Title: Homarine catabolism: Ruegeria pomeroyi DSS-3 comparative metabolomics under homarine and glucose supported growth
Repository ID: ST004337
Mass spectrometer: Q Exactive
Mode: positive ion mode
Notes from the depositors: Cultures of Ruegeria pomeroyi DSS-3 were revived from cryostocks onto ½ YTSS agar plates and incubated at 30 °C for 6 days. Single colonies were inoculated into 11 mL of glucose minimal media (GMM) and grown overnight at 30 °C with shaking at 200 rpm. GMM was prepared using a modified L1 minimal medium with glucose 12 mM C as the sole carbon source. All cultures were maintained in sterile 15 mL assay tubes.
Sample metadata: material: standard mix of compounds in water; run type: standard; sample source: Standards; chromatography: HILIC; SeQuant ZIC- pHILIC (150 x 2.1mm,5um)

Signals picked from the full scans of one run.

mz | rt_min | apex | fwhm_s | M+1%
158.045 | 2.25 | 9.7e5 | 4 | -
76.040 | 2.25 | 9.5e5 | 4 | -
115.039 | 2.25 | 4.4e5 | 4 | -
142.053 | 2.25 | 2.9e5 | 3 | -
283.099 | 2.25 | 2.6e5 | 3 | -
84.045 | 2.25 | 2.2e5 | 4 | -
252.123 | 2.25 | 2.0e5 | 5 | 15
100.076 | 2.26 | 3.3e5 | 42 | 5
212.053 | 2.26 | 3.2e5 | 6 | 7
172.060 | 2.26 | 3.0e5 | 6 | -
203.103 | 2.28 | 6.0e5 | 6 | 9
128.071 | 2.28 | 2.6e5 | 6 | 7
225.085 | 2.29 | 2.6e5 | 5 | -
281.150 | 2.31 | 8.7e5 | 9 | 18
164.093 | 2.31 | 6.5e5 | 17 | 8
88.076 | 2.31 | 2.3e5 | 76 | -
60.045 | 2.31 | 2.1e5 | 55 | -
141.113 | 2.31 | 2.0e5 | 274 | -
61.040 | 2.31 | 1.9e5 | 44 | -
104.071 | 2.32 | 3.3e6 | 125 | 5
151.061 | 2.32 | 2.3e5 | 16 | -
118.065 | 2.34 | 3.7e5 | 32 | -
86.061 | 2.37 | 2.7e5 | 174 | 6
190.107 | 2.42 | 1.1e6 | 26 | 9
176.092 | 2.47 | 3.8e5 | 13 | 9
98.072 | 2.55 | 1.4e6 | 4 | -
101.071 | 2.55 | 1.2e6 | 4 | -
87.092 | 2.55 | 1.0e6 | 4 | -
73.077 | 2.55 | 6.7e5 | 4 | -
112.087 | 2.55 | 6.3e5 | 4 | -
97.076 | 2.55 | 5.0e5 | 4 | -
140.082 | 2.55 | 3.4e5 | 4 | -
85.077 | 2.55 | 2.7e5 | 4 | -
137.082 | 2.55 | 2.3e5 | 6 | -
124.087 | 2.55 | 2.1e5 | 4 | -
110.072 | 2.55 | 2.1e5 | 4 | -
111.092 | 2.55 | 2.0e5 | 4 | -
122.071 | 2.55 | 2.0e5 | 4 | -
145.097 | 2.55 | 1.8e5 | 4 | -
118.065 | 2.64 | 3.6e5 | 30 | -
123.055 | 2.78 | 1.6e7 | 22 | 7
122.027 | 2.85 | 5.1e5 | 23 | -
118.065 | 2.97 | 3.4e5 | 6 | -
118.065 | 3.11 | 3.5e5 | 9 | -
234.077 | 3.13 | 5.2e5 | 67 | 9
154.053 | 3.13 | 1.9e5 | 52 | 10
147.092 | 3.31 | 2.3e5 | 401 | -
123.067 | 3.39 | 1.9e5 | 9 | -
178.159 | 3.40 | 2.7e5 | 422 | -
150.043 | 3.42 | 1.8e5 | 19 | -
150.077 | 3.45 | 1.6e8 | 22 | 7
151.075 | 3.45 | 3.2e6 | 22 | -
100.076 | 3.45 | 1.9e5 | 67 | -
152.078 | 3.51 | 2.4e5 | 22 | -
409.151 | 3.53 | 3.5e5 | 11 | 17
161.107 | 3.54 | 2.0e5 | 416 | -
60.045 | 3.57 | 2.4e5 | 63 | -
118.065 | 3.62 | 4.3e5 | 43 | -
101.071 | 3.65 | 1.7e6 | 4 | -
98.072 | 3.65 | 1.7e6 | 4 | -
73.077 | 3.65 | 1.2e6 | 4 | -
87.092 | 3.65 | 1.2e6 | 4 | -
97.076 | 3.65 | 7.0e5 | 4 | -
112.087 | 3.65 | 6.9e5 | 4 | -
85.077 | 3.65 | 3.1e5 | 4 | -
124.087 | 3.65 | 3.0e5 | 4 | -
110.072 | 3.65 | 2.7e5 | 4 | -
122.071 | 3.65 | 2.6e5 | 5 | -
102.067 | 3.65 | 2.1e5 | 5 | -
136.087 | 3.65 | 1.9e5 | 7 | -
84.056 | 3.65 | 1.8e5 | 4 | -
276.196 | 3.68 | 8.5e5 | 401 | 19
338.342 | 3.68 | 5.1e5 | 319 | -
132.066 | 3.84 | 2.3e5 | 26 | -
118.065 | 3.91 | 3.4e5 | 4 | -
190.014 | 3.96 | 2.6e5 | 35 | -
168.033 | 3.99 | 2.3e5 | 31 | 5
126.022 | 4.01 | 3.3e5 | 31 | -
176.092 | 4.13 | 2.9e5 | 10 | 6
118.065 | 4.15 | 3.2e5 | 10 | -
98.072 | 4.24 | 1.1e6 | 4 | -
101.071 | 4.24 | 7.8e5 | 4 | -
73.077 | 4.24 | 4.6e5 | 4 | -
112.087 | 4.24 | 3.7e5 | 4 | -
87.092 | 4.24 | 3.5e5 | 4 | -
97.076 | 4.24 | 2.4e5 | 4 | -
118.065 | 4.47 | 3.4e5 | 7 | -
98.072 | 4.51 | 3.7e5 | 4 | -
97.076 | 4.51 | 3.1e5 | 4 | -
112.087 | 4.51 | 2.9e5 | 4 | -
122.071 | 4.51 | 1.8e5 | 4 | -
88.076 | 4.53 | 1.9e5 | 117 | -
98.072 | 4.59 | 2.1e6 | 4 | -
112.087 | 4.59 | 1.6e6 | 4 | -
97.077 | 4.59 | 1.4e6 | 4 | -
110.072 | 4.59 | 9.2e5 | 4 | -
124.087 | 4.59 | 7.8e5 | 4 | -
122.071 | 4.59 | 7.0e5 | 4 | -
140.082 | 4.59 | 6.3e5 | 4 | -
151.098 | 4.59 | 5.5e5 | 4 | -
136.087 | 4.59 | 5.4e5 | 4 | -
111.092 | 4.59 | 5.0e5 | 4 | -
154.097 | 4.59 | 4.5e5 | 4 | -
95.061 | 4.59 | 3.7e5 | 4 | -
126.066 | 4.59 | 3.2e5 | 4 | -
87.092 | 4.59 | 3.0e5 | 4 | -
126.103 | 4.59 | 2.5e5 | 4 | -
125.071 | 4.59 | 2.4e5 | 4 | -
152.082 | 4.59 | 2.3e5 | 6 | -
109.076 | 4.59 | 2.1e5 | 4 | -
138.103 | 4.59 | 1.9e5 | 6 | -
127.087 | 4.59 | 1.9e5 | 4 | -
156.077 | 4.59 | 1.9e5 | 6 | -
125.082 | 4.59 | 1.8e5 | 8 | -
148.087 | 4.59 | 1.8e5 | 6 | -
118.065 | 4.68 | 3.7e5 | 11 | -
100.076 | 4.68 | 1.9e5 | 86 | -
60.045 | 4.85 | 2.4e5 | 81 | -
269.101 | 4.87 | 6.0e5 | 38 | -
118.065 | 4.87 | 4.0e5 | 29 | -
479.192 | 4.90 | 1.8e5 | 31 | -
268.104 | 4.91 | 5.7e7 | 34 | 11
136.062 | 4.96 | 5.6e6 | 35 | 6
98.072 | 5.10 | 1.9e5 | 4 | -
98.072 | 5.31 | 9.2e5 | 4 | -
101.071 | 5.31 | 4.2e5 | 4 | -
112.087 | 5.31 | 4.1e5 | 4 | -
97.076 | 5.31 | 2.6e5 | 4 | -
110.072 | 5.31 | 1.9e5 | 4 | -
118.065 | 5.44 | 3.6e5 | 11 | -
98.072 | 5.59 | 5.5e5 | 4 | -
101.071 | 5.59 | 3.4e5 | 4 | -
112.087 | 5.59 | 2.3e5 | 4 | -
85.077 | 5.59 | 2.0e5 | 4 | -
316.100 | 5.75 | 2.1e6 | 31 | 13
384.071 | 5.75 | 2.3e5 | 43 | -
332.074 | 5.76 | 2.5e5 | 30 | 19
86.061 | 5.76 | 2.3e5 | 52 | -
609.211 | 5.78 | 1.9e5 | 21 | -
408.037 | 5.79 | 1.9e5 | 51 | -
330.060 | 5.84 | 4.4e6 | 59 | 10
122.071 | 5.85 | 2.6e5 | 4 | -
136.062 | 5.85 | 2.5e5 | 17 | -
112.087 | 5.85 | 2.4e5 | 4 | -
92.037 | 5.90 | 1.1e6 | 362 | -
541.148 | 5.91 | 2.2e5 | 37 | -
88.076 | 5.95 | 1.8e5 | 23 | -
150.128 | 6.01 | 3.2e5 | 466 | -
164.143 | 6.01 | 1.8e5 | 422 | -
463.400 | 6.02 | 1.9e5 | 26 | -
138.055 | 6.05 | 1.4e8 | 26 | 8
196.108 | 6.05 | 3.4e6 | 24 | -
94.066 | 6.05 | 1.3e6 | 24 | 7
96.045 | 6.05 | 2.2e5 | 22 | -
139.052 | 6.07 | 5.6e5 | 24 | -
74.097 | 6.08 | 5.9e5 | 19 | -
263.114 | 6.08 | 4.8e5 | 16 | -
197.111 | 6.10 | 3.3e5 | 21 | -
140.062 | 6.11 | 3.2e5 | 24 | -
419.177 | 6.13 | 4.2e5 | 26 | 22
148.048 | 6.13 | 2.3e5 | 25 | -
119.061 | 6.13 | 1.9e5 | 26 | -
126.066 | 6.14 | 9.0e7 | 26 | 6
251.125 | 6.14 | 1.5e7 | 21 | 11
109.040 | 6.14 | 3.7e5 | 25 | -
108.056 | 6.14 | 2.7e5 | 23 | -
123.100 | 6.16 | 3.2e5 | 410 | -
252.122 | 6.19 | 3.3e5 | 19 | -
127.063 | 6.21 | 9.8e5 | 24 | 9
92.037 | 6.24 | 1.0e6 | 230 | -
86.097 | 6.24 | 1.8e5 | 6 | -
83.061 | 6.27 | 2.8e6 | 900 | -
262.105 | 6.33 | 7.5e5 | 16 | 11
118.065 | 6.39 | 4.6e5 | 59 | -
273.084 | 6.42 | 3.8e5 | 19 | 13
178.072 | 6.44 | 2.6e5 | 27 | -
138.043 | 6.45 | 6.2e5 | 27 | 6
182.104 | 6.45 | 5.7e5 | 26 | -
137.046 | 6.47 | 3.9e7 | 29 | 6
98.072 | 6.50 | 2.4e6 | 4 | -
101.071 | 6.50 | 1.6e6 | 4 | -
73.077 | 6.50 | 1.2e6 | 4 | -
87.092 | 6.50 | 3.2e5 | 4 | -
102.067 | 6.50 | 2.6e5 | 4 | -
89.071 | 6.50 | 2.6e5 | 4 | -
85.077 | 6.50 | 2.5e5 | 4 | -
84.056 | 6.50 | 2.3e5 | 4 | -
117.066 | 6.50 | 1.9e5 | 7 | -
103.087 | 6.50 | 1.8e5 | 4 | -
145.097 | 6.50 | 1.8e5 | 4 | -
100.076 | 6.53 | 1.8e5 | 261 | -
112.087 | 6.55 | 1.7e6 | 4 | -
97.076 | 6.55 | 1.3e6 | 4 | -
110.072 | 6.55 | 7.4e5 | 4 | -
268.104 | 6.55 | 7.1e5 | 4 | -
124.087 | 6.55 | 6.6e5 | 4 | -
150.077 | 6.55 | 6.5e5 | 4 | -
122.071 | 6.55 | 5.5e5 | 4 | -
140.082 | 6.55 | 5.3e5 | 6 | -
151.098 | 6.55 | 4.9e5 | 4 | -
